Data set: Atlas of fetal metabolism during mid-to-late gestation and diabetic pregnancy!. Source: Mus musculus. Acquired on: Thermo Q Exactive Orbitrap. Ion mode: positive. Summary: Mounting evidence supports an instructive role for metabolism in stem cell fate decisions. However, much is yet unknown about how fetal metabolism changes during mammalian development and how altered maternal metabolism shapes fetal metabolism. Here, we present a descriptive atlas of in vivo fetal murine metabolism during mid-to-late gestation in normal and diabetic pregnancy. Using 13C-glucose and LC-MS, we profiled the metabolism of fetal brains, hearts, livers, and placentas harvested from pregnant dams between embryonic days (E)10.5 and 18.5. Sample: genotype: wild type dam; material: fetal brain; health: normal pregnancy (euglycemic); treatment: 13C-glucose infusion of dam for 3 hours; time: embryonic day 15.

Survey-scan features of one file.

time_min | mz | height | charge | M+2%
14.83 | 141.0505 | 4.6e4 | - | -
14.83 | 122.0062 | 4.3e4 | 1 | -
14.83 | 261.1201 | 4.2e4 | - | -
14.83 | 209.0684 | 4.1e4 | - | -
14.83 | 297.9591 | 4.1e4 | - | -
14.83 | 434.8905 | 3.2e4 | - | -
14.83 | 375.9358 | 2.9e4 | - | -
14.83 | 163.0324 | 2.6e4 | - | -
14.83 | 212.0647 | 2.6e4 | - | -
14.83 | 212.0738 | 2.4e4 | - | -
14.83 | 212.0808 | 2.3e4 | - | -
14.83 | 165.0671 | 2.3e4 | - | -
14.83 | 275.0901 | 2.2e4 | - | -
14.83 | 274.0560 | 2.1e4 | - | -
14.83 | 125.0377 | 1.7e4 | - | -
14.83 | 221.0163 | 1.6e4 | - | -
14.83 | 417.8641 | 1.6e4 | - | -
14.83 | 280.9828 | 1.5e4 | - | -
14.83 | 291.0676 | 1.4e4 | - | -
14.83 | 497.8862 | 1.4e4 | - | -
14.83 | 212.0693 | 1.2e4 | - | -
14.83 | 290.0336 | 1.2e4 | - | -
14.83 | 432.8857 | 1.2e4 | - | -
14.83 | 197.0084 | 1.1e4 | - | -
14.83 | 277.0939 | 1.1e4 | - | -
14.83 | 239.9633 | 1.0e4 | - | -
14.83 | 454.8678 | 9.6e3 | - | -
14.83 | 439.8461 | 9.4e3 | - | -
14.83 | 331.9431 | 9.0e3 | - | -
14.83 | 190.9569 | 9.0e3 | - | -
14.83 | 447.3452 | 8.9e3 | - | -
14.83 | 270.1801 | 8.8e3 | - | -
14.83 | 335.1564 | 8.3e3 | - | -
14.83 | 377.9247 | 8.1e3 | - | -
14.83 | 201.1231 | 7.4e3 | - | -
14.83 | 137.9800 | 7.3e3 | - | -
14.83 | 218.1380 | 7.1e3 | - | -
14.83 | 128.0817 | 7.1e3 | - | -
14.83 | 157.0855 | 7.0e3 | - | -
14.83 | 261.9451 | 6.8e3 | - | -
14.83 | 274.1752 | 6.7e3 | - | -
14.83 | 249.1954 | 6.7e3 | - | -
14.83 | 223.9855 | 6.7e3 | - | -
14.83 | 340.0277 | 6.4e3 | - | -
14.83 | 112.0758 | 6.3e3 | - | -
14.83 | 205.1179 | 6.2e3 | - | -
14.83 | 313.9326 | 6.2e3 | - | -
14.83 | 355.9439 | 6.1e3 | - | -
14.83 | 177.1481 | 6.0e3 | - | -
14.83 | 220.1769 | 5.9e3 | - | -
14.83 | 218.9355 | 5.8e3 | - | -
14.83 | 184.1329 | 5.6e3 | - | -
14.83 | 76.0398 | 5.6e3 | - | -
14.83 | 178.9025 | 5.6e3 | - | -
14.83 | 153.0906 | 5.5e3 | - | -
14.83 | 142.1223 | 5.5e3 | - | -
14.83 | 421.3205 | 5.5e3 | - | -
14.83 | 414.8757 | 5.3e3 | - | -
14.83 | 198.0068 | 5.2e3 | - | -
14.83 | 286.2003 | 5.2e3 | - | -
14.83 | 304.9357 | 5.0e3 | - | -
14.83 | 156.9902 | 5.0e3 | - | -
14.83 | 394.1878 | 4.9e3 | - | -
14.83 | 226.1793 | 4.9e3 | - | -
14.83 | 183.0975 | 4.8e3 | - | -
14.83 | 230.1741 | 4.8e3 | - | -
14.83 | 312.9990 | 4.8e3 | - | -
14.83 | 161.0917 | 4.8e3 | - | -
14.83 | 150.0263 | 4.7e3 | - | -
14.83 | 172.1691 | 4.6e3 | - | -
14.89 | 216.1590 | 3.6e3 | - | -
14.95 | 195.9738 | 4.0e3 | - | -
15.01 | 212.1355 | 1.7e4 | - | -
15.01 | 252.0480 | 5.2e3 | - | -
15.01 | 91.0542 | 3.8e3 | - | -
15.07 | 212.0554 | 8.3e3 | - | -
15.07 | 187.9445 | 4.1e3 | - | -
15.12 | 221.0735 | 3.8e3 | - | -
15.19 | 251.0537 | 4.8e3 | - | -
15.19 | 268.1895 | 4.0e3 | - | -
15.25 | 212.1787 | 3.9e4 | - | -
15.30 | 212.0139 | 5.6e4 | - | -
15.30 | 214.1796 | 5.4e3 | - | -
15.30 | 200.2005 | 3.9e3 | - | -
15.30 | 268.1030 | 3.7e3 | - | -
15.36 | 202.1435 | 5.6e3 | - | -
15.42 | 427.9306 | 5.1e3 | - | -
15.42 | 245.0192 | 4.3e3 | - | -
15.42 | 257.0988 | 4.0e3 | - | -
15.48 | 203.0522 | 7.0e3 | - | -
15.48 | 194.0977 | 6.1e3 | - | -
15.54 | 212.0112 | 5.4e4 | - | -
15.54 | 212.1741 | 5.0e4 | - | -
15.54 | 212.0715 | 1.4e4 | - | -
15.54 | 452.8793 | 1.2e4 | - | -
15.54 | 156.9902 | 4.7e3 | - | -
15.60 | 437.9234 | 1.1e4 | - | -
15.60 | 142.0515 | 5.0e3 | - | -
15.60 | 198.0068 | 3.9e3 | - | -
15.60 | 150.0263 | 3.7e3 | - | -
15.66 | 400.8842 | 7.1e3 | - | -
15.66 | 81.0451 | 4.3e3 | - | -
15.66 | 121.9730 | 4.0e3 | - | -
15.72 | 201.1230 | 4.6e3 | - | -
15.72 | 169.0855 | 4.2e3 | - | -
15.72 | 352.9199 | 4.0e3 | - | -
15.72 | 118.0906 | 3.9e3 | - | -
15.72 | 104.0744 | 3.8e3 | - | -
15.72 | 218.9355 | 3.7e3 | - | -
15.77 | 100.0395 | 4.7e3 | - | -
15.77 | 122.9697 | 4.5e3 | - | -
15.77 | 379.8984 | 4.4e3 | - | -
15.83 | 155.9897 | 5.5e3 | - | -
15.83 | 120.1019 | 4.6e3 | - | -
15.83 | 178.9025 | 4.5e3 | - | -
15.83 | 259.9618 | 4.4e3 | - | -
15.89 | 212.0748 | 1.3e4 | - | -
15.89 | 277.9565 | 1.3e4 | - | -
15.89 | 453.9011 | 8.4e3 | - | -
15.89 | 289.9330 | 4.1e3 | - | -
15.89 | 348.9776 | 4.1e3 | - | -
15.95 | 212.1316 | 2.7e4 | - | -
15.95 | 378.8992 | 2.2e4 | - | -
15.95 | 256.9825 | 9.2e3 | - | -
15.95 | 275.9771 | 8.7e3 | - | -
15.95 | 257.9666 | 8.2e3 | - | -
15.95 | 169.0467 | 6.1e3 | - | -
15.95 | 112.0757 | 4.6e3 | - | -
15.95 | 138.0659 | 4.0e3 | - | -
16.01 | 370.9807 | 1.7e4 | - | -
16.06 | 202.0680 | 1.2e4 | - | -
16.06 | 212.1172 | 9.8e3 | - | -
16.06 | 104.0591 | 6.0e3 | - | -
16.06 | 153.0906 | 4.5e3 | - | -
16.06 | 213.1228 | 4.3e3 | - | -
16.06 | 205.1178 | 3.9e3 | - | -
16.13 | 352.9702 | 9.1e3 | - | -
16.13 | 450.0087 | 5.8e3 | - | -
16.13 | 211.1689 | 4.5e3 | - | -
16.13 | 161.0917 | 4.2e3 | - | -
16.18 | 373.9438 | 1.6e4 | - | -
16.18 | 212.0538 | 1.5e4 | - | -
16.18 | 212.1383 | 1.3e4 | - | -
16.18 | 294.0242 | 8.7e3 | - | -
16.18 | 260.9967 | 5.6e3 | - | -
16.18 | 541.0413 | 5.4e3 | - | -
16.18 | 394.1878 | 4.2e3 | - | -
16.18 | 384.2194 | 4.2e3 | - | -
16.24 | 171.1372 | 1.1e4 | - | -
16.24 | 403.9363 | 8.3e3 | - | -
16.24 | 144.0426 | 7.5e3 | - | -
16.24 | 325.9595 | 5.7e3 | - | -
16.24 | 213.1316 | 4.5e3 | - | -
16.24 | 156.1380 | 4.1e3 | - | -
16.29 | 245.0192 | 5.7e3 | - | -
16.29 | 201.1590 | 5.1e3 | - | -
16.29 | 367.9099 | 4.6e3 | - | -
16.29 | 213.1798 | 4.1e3 | - | -
16.29 | 76.0398 | 3.7e3 | - | -
16.35 | 251.9773 | 2.3e4 | - | -
16.35 | 216.0474 | 1.0e4 | - | -
16.35 | 311.9437 | 9.4e3 | - | -
16.35 | 259.9621 | 4.4e3 | - | -
16.41 | 233.9670 | 1.5e4 | - | -
16.41 | 184.1329 | 5.0e3 | - | -
16.41 | 390.8757 | 4.7e3 | - | -
16.41 | 171.1200 | 4.2e3 | - | -
16.41 | 459.9054 | 4.0e3 | - | -
16.47 | 346.9807 | 3.7e4 | - | -
16.47 | 250.9933 | 3.1e4 | - | -
16.47 | 545.9970 | 8.7e3 | - | -
16.47 | 223.9793 | 5.7e3 | - | -
16.47 | 161.0497 | 4.0e3 | - | -
16.47 | 110.0714 | 4.0e3 | - | -
16.53 | 212.1761 | 6.7e4 | - | -
16.53 | 419.9137 | 5.8e3 | - | -
16.53 | 187.9445 | 4.6e3 | - | -
16.53 | 415.9141 | 3.9e3 | - | -
16.59 | 198.0005 | 3.5e4 | - | -
16.59 | 157.0281 | 1.1e4 | - | -
16.59 | 352.9361 | 5.7e3 | - | -
16.65 | 197.0164 | 7.1e4 | - | -
16.65 | 212.0111 | 5.3e4 | - | -
16.65 | 212.0702 | 7.4e3 | - | -
16.65 | 261.9451 | 5.4e3 | - | -
16.65 | 313.9327 | 3.9e3 | - | -
16.70 | 212.0633 | 4.7e4 | - | -
16.70 | 274.9930 | 3.0e4 | - | -
16.70 | 300.9219 | 1.1e4 | - | -
16.70 | 118.0905 | 4.4e3 | - | -
16.70 | 216.1589 | 4.1e3 | - | -
16.77 | 351.9360 | 4.2e4 | - | -
16.77 | 269.0036 | 1.2e4 | - | -
16.77 | 284.1957 | 1.0e4 | - | -
16.77 | 156.0023 | 6.8e3 | - | -
16.77 | 347.9801 | 5.8e3 | - | -
16.77 | 360.9011 | 4.3e3 | - | -
16.77 | 203.9932 | 4.2e3 | - | -
16.82 | 274.9430 | 1.6e4 | - | -
16.82 | 199.9794 | 7.6e3 | - | -
16.82 | 170.0922 | 3.6e3 | - | -
16.88 | 174.0005 | 1.8e4 | - | -
16.88 | 173.0165 | 1.7e4 | - | -
16.88 | 212.0747 | 1.5e4 | - | -
16.88 | 247.9820 | 8.5e3 | - | -
16.88 | 289.9329 | 4.9e3 | - | -
16.88 | 146.1172 | 4.7e3 | - | -
16.88 | 171.0529 | 4.3e3 | - | -
16.88 | 118.0905 | 4.1e3 | - | -
16.88 | 150.0263 | 3.8e3 | - | -
16.88 | 91.0541 | 3.6e3 | - | -
16.94 | 257.1518 | 1.8e4 | - | -
16.94 | 199.9954 | 1.0e4 | - | -
16.94 | 240.0473 | 9.8e3 | - | -
16.94 | 437.8973 | 6.5e3 | - | -
16.94 | 316.9899 | 5.6e3 | - | -
16.94 | 104.0739 | 5.1e3 | - | -
16.99 | 143.0392 | 1.6e5 | - | -
16.99 | 144.1380 | 4.4e3 | - | -
17.06 | 212.0138 | 5.2e4 | - | -
17.06 | 222.9648 | 5.7e3 | - | -
17.06 | 198.0162 | 5.1e3 | - | -
17.06 | 223.9854 | 4.9e3 | - | -
17.06 | 172.1690 | 4.8e3 | - | -
17.06 | 331.0010 | 4.4e3 | - | -
17.06 | 377.9246 | 4.1e3 | - | -
17.11 | 273.9591 | 5.2e4 | - | -
17.11 | 162.0701 | 1.5e4 | - | -
17.11 | 123.0070 | 4.9e3 | - | -
17.17 | 538.8376 | 7.3e3 | - | -
17.17 | 213.1819 | 4.3e3 | - | -
17.17 | 194.0976 | 3.6e3 | - | -
17.23 | 212.1740 | 5.1e4 | - | -
17.23 | 212.0541 | 1.4e4 | - | -
17.23 | 120.0235 | 1.4e4 | - | -
17.23 | 96.9575 | 1.1e4 | - | -
17.23 | 95.0398 | 5.6e3 | - | -
17.23 | 180.0024 | 5.5e3 | - | -
17.23 | 298.9584 | 4.0e3 | - | -
17.29 | 212.1288 | 5.7e4 | 1 | -
17.29 | 374.9020 | 3.1e4 | 1 | -
17.29 | 102.0131 | 8.3e3 | - | -
17.29 | 202.9174 | 5.9e3 | - | -
17.29 | 337.9394 | 5.7e3 | - | -
17.29 | 179.0100 | 4.7e3 | - | -
17.29 | 268.1029 | 4.3e3 | - | -
17.29 | 476.8499 | 4.1e3 | - | -
17.34 | 219.9822 | 3.4e4 | - | -
17.34 | 418.8916 | 2.5e4 | 1 | -
17.34 | 168.0433 | 7.1e3 | - | -
17.41 | 175.1073 | 3.8e3 | - | -
17.46 | 196.9664 | 9.5e3 | - | -
17.46 | 438.8387 | 7.9e3 | - | -
17.46 | 356.0046 | 5.7e3 | - | -
17.46 | 321.9118 | 5.4e3 | - | -
17.46 | 138.0702 | 4.7e3 | - | -
17.46 | 100.0395 | 4.4e3 | - | -
17.46 | 205.1178 | 4.3e3 | - | -
17.52 | 212.0577 | 3.9e4 | - | -
17.52 | 136.9495 | 1.6e4 | - | -
17.52 | 212.1163 | 1.1e4 | - | -
17.52 | 359.9209 | 8.2e3 | - | -
17.52 | 536.8613 | 6.6e3 | - | -
17.52 | 299.9551 | 4.1e3 | - | -
17.52 | 458.8457 | 4.1e3 | - | -
17.58 | 340.0276 | 5.2e3 | - | -
17.58 | 232.1172 | 4.8e3 | - | -
17.58 | 522.8214 | 4.6e3 | - | -
17.63 | 212.1768 | 5.2e4 | - | -
17.63 | 340.9145 | 2.1e4 | - | -
17.63 | 378.8729 | 1.0e4 | - | -
17.63 | 384.9039 | 9.7e3 | - | -
17.63 | 146.9252 | 5.6e3 | - | -
17.69 | 162.9286 | 3.3e4 | - | -
17.69 | 203.9552 | 3.0e4 | - | -
17.69 | 126.0524 | 1.6e4 | - | -
17.69 | 458.8840 | 8.6e3 | - | -
17.69 | 218.8947 | 8.5e3 | - | -
17.69 | 215.9728 | 8.5e3 | - | -
17.69 | 212.1201 | 7.1e3 | - | -
17.69 | 161.9983 | 6.8e3 | - | -
17.75 | 120.9722 | 4.3e4 | 1 | -
17.75 | 296.9250 | 2.7e4 | - | -
17.75 | 195.9823 | 2.7e4 | - | -
17.75 | 422.8629 | 1.4e4 | - | -
17.75 | 262.9371 | 9.6e3 | - | -
17.75 | 178.9682 | 8.5e3 | - | -
17.75 | 528.8280 | 7.9e3 | - | -
17.75 | 212.0705 | 7.3e3 | - | -
17.75 | 222.9457 | 6.5e3 | - | -
17.75 | 215.0757 | 6.5e3 | - | -
17.75 | 266.9137 | 6.0e3 | - | -
17.75 | 278.9269 | 5.5e3 | - | -
17.75 | 244.9017 | 5.4e3 | - | -
17.75 | 135.0801 | 5.0e3 | - | -
17.75 | 260.9109 | 4.6e3 | - | -
17.75 | 284.8662 | 4.3e3 | - | -
17.75 | 180.9035 | 4.1e3 | - | -
17.80 | 218.9479 | 2.9e4 | - | -
17.80 | 406.8859 | 2.0e4 | - | -
17.80 | 362.8963 | 1.8e4 | - | -
17.80 | 524.8552 | 1.0e4 | - | -
17.80 | 462.8566 | 8.3e3 | - | -
17.80 | 198.9612 | 6.4e3 | - | -
17.80 | 240.9178 | 4.7e3 | - | -
17.80 | 174.1485 | 4.7e3 | - | -
17.80 | 187.1072 | 4.3e3 | - | -
17.80 | 188.0266 | 3.9e3 | - | -
17.86 | 186.9435 | 8.5e4 | 1 | 13
17.86 | 202.9211 | 7.4e4 | - | -
17.86 | 226.9357 | 6.4e4 | 1 | 14
17.86 | 164.9296 | 4.0e4 | - | -
17.86 | 296.0503 | 1.6e4 | - | -
17.86 | 340.0400 | 1.2e4 | - | -
17.86 | 328.9089 | 1.1e4 | - | -
17.86 | 362.0216 | 1.1e4 | - | -
17.86 | 306.9272 | 9.4e3 | - | -
17.86 | 204.9221 | 7.1e3 | - | -
17.86 | 384.8782 | 6.9e3 | - | -
17.86 | 490.8681 | 6.5e3 | - | -
17.86 | 396.8738 | 6.3e3 | - | -
17.86 | 264.9326 | 6.3e3 | - | -
17.86 | 280.9102 | 5.6e3 | - | -
17.86 | 550.8106 | 4.8e3 | - | -
17.86 | 252.0244 | 4.5e3 | - | -
17.86 | 250.1791 | 4.0e3 | - | -
17.92 | 292.9071 | 4.7e4 | 1 | 12
17.92 | 268.8923 | 4.6e4 | - | -
17.92 | 250.9322 | 2.4e4 | - | -
17.92 | 308.8846 | 2.3e4 | - | -
17.92 | 226.9035 | 1.7e4 | - | -
17.92 | 186.9114 | 1.7e4 | - | -
17.92 | 212.1384 | 1.3e4 | - | -
17.92 | 284.9189 | 9.5e3 | - | -
17.92 | 306.9010 | 7.6e3 | - | -
17.92 | 596.8328 | 6.8e3 | - | -
17.92 | 450.8491 | 6.7e3 | - | -
17.92 | 424.0220 | 6.5e3 | - | -
17.92 | 139.0290 | 5.5e3 | - | -
17.98 | 484.8935 | 4.6e4 | - | -
17.98 | 206.9428 | 3.6e4 | - | -
17.98 | 358.8785 | 2.9e4 | 1 | -
17.98 | 180.9635 | 2.8e4 | - | -
17.98 | 398.8711 | 2.1e4 | - | -
17.98 | 464.8427 | 2.1e4 | - | -
17.98 | 374.8558 | 1.5e4 | - | -
17.98 | 530.8114 | 1.3e4 | - | -
17.98 | 414.8481 | 1.1e4 | - | -
17.98 | 266.8960 | 1.0e4 | - | -
17.98 | 402.0143 | 1.0e4 | - | -
17.98 | 546.7913 | 8.7e3 | - | -
17.98 | 570.8066 | 7.0e3 | - | -
17.98 | 542.8555 | 6.6e3 | - | -
18.03 | 158.1647 | 1.9e5 | 1 | -
18.03 | 312.9060 | 2.2e4 | - | -
18.03 | 356.8959 | 1.6e4 | - | -
18.03 | 378.8779 | 1.6e4 | - | -
18.03 | 286.9273 | 1.1e4 | - | -
18.03 | 440.8754 | 7.3e3 | - | -
18.03 | 506.8494 | 7.3e3 | - | -
18.03 | 608.8381 | 6.0e3 | - | -
18.03 | 612.8110 | 5.1e3 | - | -
18.09 | 72.0813 | 4.2e4 | - | -
18.09 | 444.8494 | 1.2e4 | - | -
18.09 | 678.7854 | 5.5e3 | - | -
18.09 | 484.8407 | 4.7e3 | - | -
18.15 | 212.1282 | 3.1e4 | - | -
18.15 | 517.8629 | 1.2e4 | - | -
18.15 | 531.8149 | 6.5e3 | - | -
18.20 | 89.1077 | 1.8e5 | 1 | -
18.20 | 380.8731 | 7.4e4 | - | -
18.20 | 570.8450 | 7.0e4 | - | -
18.20 | 446.8446 | 6.3e4 | - | -
18.20 | 674.8361 | 5.6e4 | 1 | -
18.20 | 758.8181 | 5.0e4 | 1 | -
18.20 | 705.8362 | 4.7e4 | - | -
18.20 | 663.8451 | 4.4e4 | - | -
18.20 | 685.8269 | 3.6e4 | - | -
18.20 | 747.8273 | 3.0e4 | - | -
18.20 | 831.8100 | 2.2e4 | - | -
18.20 | 486.8372 | 2.2e4 | - | -
18.20 | 614.8101 | 2.1e4 | - | -
18.20 | 873.8007 | 1.9e4 | - | -
18.20 | 559.8540 | 1.8e4 | - | -
18.20 | 915.7924 | 1.7e4 | - | -
18.20 | 169.0037 | 1.6e4 | - | -
18.20 | 990.7560 | 1.5e4 | - | -
18.20 | 801.3105 | 1.1e4 | 2 | -
18.20 | 843.3014 | 1.0e4 | - | -
18.20 | 622.3556 | 9.7e3 | - | -
18.20 | 749.7985 | 9.7e3 | - | -
18.20 | 168.9375 | 9.7e3 | - | -
18.20 | 664.3469 | 9.5e3 | - | -
18.20 | 748.3283 | 8.3e3 | - | -
18.20 | 581.8351 | 7.9e3 | - | -
18.20 | 539.8447 | 6.4e3 | - | -
18.20 | 219.0982 | 5.6e3 | - | -
18.26 | 380.8989 | 2.0e5 | 1 | 3
18.26 | 526.8813 | 1.6e5 | 1 | 4
18.26 | 340.8806 | 1.5e5 | - | -
